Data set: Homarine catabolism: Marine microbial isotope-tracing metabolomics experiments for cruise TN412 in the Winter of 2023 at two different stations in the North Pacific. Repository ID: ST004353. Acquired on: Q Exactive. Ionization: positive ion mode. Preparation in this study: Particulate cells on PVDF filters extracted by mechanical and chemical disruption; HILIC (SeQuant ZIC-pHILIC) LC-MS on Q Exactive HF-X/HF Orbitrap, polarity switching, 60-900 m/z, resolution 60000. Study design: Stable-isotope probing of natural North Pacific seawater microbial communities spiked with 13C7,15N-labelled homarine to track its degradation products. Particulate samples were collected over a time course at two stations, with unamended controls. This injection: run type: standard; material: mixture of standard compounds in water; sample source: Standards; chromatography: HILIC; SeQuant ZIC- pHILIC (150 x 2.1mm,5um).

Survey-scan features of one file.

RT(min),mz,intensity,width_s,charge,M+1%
11.55,128.954,6.1e4,5,-,-
11.55,244.119,5.3e4,5,-,-
11.55,127.073,5.1e4,18,-,-
11.55,206.140,4.4e4,5,-,-
11.55,144.066,4.2e4,6,-,-
11.55,82.066,3.9e4,21,-,-
11.55,104.107,3.8e4,24,-,-
11.55,107.061,3.6e4,9,-,-
11.55,156.991,3.1e4,9,-,-
11.57,112.421,2.7e4,43,-,-
11.57,93.045,2.5e4,32,-,-
11.59,252.078,5.3e4,11,-,-
11.60,293.092,1.0e5,12,-,-
11.60,127.033,9.5e4,12,-,-
11.60,333.086,5.9e4,12,-,-
11.60,112.175,4.1e4,12,-,-
11.60,292.058,3.9e4,14,-,-
11.60,233.095,3.3e4,10,-,-
11.60,232.984,3.1e4,36,-,-
11.60,351.082,2.8e4,6,-,-
11.60,166.050,2.7e4,32,-,-
11.62,229.088,1.7e5,8,2,20
11.62,95.050,8.8e4,22,-,-
11.62,239.985,5.9e4,15,-,-
11.63,231.093,5.5e4,11,-,-
11.63,60.058,5.2e4,10,-,-
11.63,246.091,2.7e4,11,-,-
11.65,470.937,2.7e4,7,-,-
11.65,282.030,2.6e4,27,-,-
11.66,245.107,2.4e5,14,1,11
11.66,73.533,5.2e4,50,-,-
11.68,212.074,6.0e4,5,-,-
11.68,112.051,5.4e4,6,-,-
11.68,386.966,3.3e4,13,-,-
11.68,184.091,3.2e4,13,-,-
11.68,219.990,2.8e4,15,-,-
11.69,94.547,8.3e4,6,-,-
11.69,114.119,7.5e4,169,-,-
11.69,160.074,3.6e4,11,-,-
11.69,97.089,2.8e4,110,-,-
